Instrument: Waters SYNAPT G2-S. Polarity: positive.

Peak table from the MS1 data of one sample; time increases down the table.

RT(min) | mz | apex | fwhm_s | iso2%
10.37 | 609.262 | 3.3e2 | 31 | -
10.37 | 352.899 | 2.9e2 | 25 | -
10.45 | 271.187 | 7.3e2 | 180 | -
10.45 | 167.117 | 4.4e2 | 179 | -
10.45 | 127.086 | 2.7e2 | 72 | -
10.45 | 241.103 | 2.6e2 | 36 | -
10.45 | 232.170 | 2.2e2 | 35 | -
10.50 | 164.118 | 7.2e2 | 215 | -
10.50 | 231.121 | 5.3e2 | 121 | -
10.50 | 532.844 | 4.4e2 | 40 | -
10.50 | 329.191 | 2.7e2 | 33 | -
10.50 | 443.296 | 2.2e2 | 39 | -
10.50 | 368.780 | 2.2e2 | 31 | -
10.58 | 136.022 | 7.8e2 | 36 | -
10.58 | 174.082 | 4.9e2 | 92 | -
10.58 | 148.112 | 4.2e2 | 199 | -
10.58 | 227.125 | 3.8e2 | 132 | -
10.58 | 197.127 | 2.3e2 | 33 | -
10.64 | 414.267 | 9.7e2 | 20 | -
10.64 | 410.849 | 7.6e2 | 20 | -
10.64 | 631.266 | 4.0e2 | 31 | -
10.64 | 166.133 | 3.8e2 | 61 | -
10.64 | 352.897 | 3.7e2 | 52 | -
10.64 | 361.242 | 2.9e2 | 36 | -
10.64 | 413.322 | 1.9e2 | 28 | -
10.72 | 155.154 | 5.4e2 | 84 | -
10.72 | 204.123 | 4.9e2 | 52 | -
10.72 | 182.128 | 3.2e2 | 68 | -
10.72 | 566.886 | 3.2e2 | 124 | -
10.78 | 638.212 | 1.9e3 | 16 | -
10.78 | 514.871 | 7.1e2 | 92 | -
10.78 | 557.087 | 5.1e2 | 33 | -
10.78 | 202.134 | 4.2e2 | 40 | -
10.78 | 582.861 | 4.2e2 | 36 | -
10.78 | 174.087 | 3.9e2 | 44 | -
10.78 | 558.092 | 3.4e2 | 59 | -
10.78 | 217.142 | 2.7e2 | 36 | -
10.83 | 452.829 | 4.0e2 | 112 | -
10.83 | 494.809 | 3.9e2 | 87 | -
10.83 | 268.847 | 3.6e2 | 56 | -
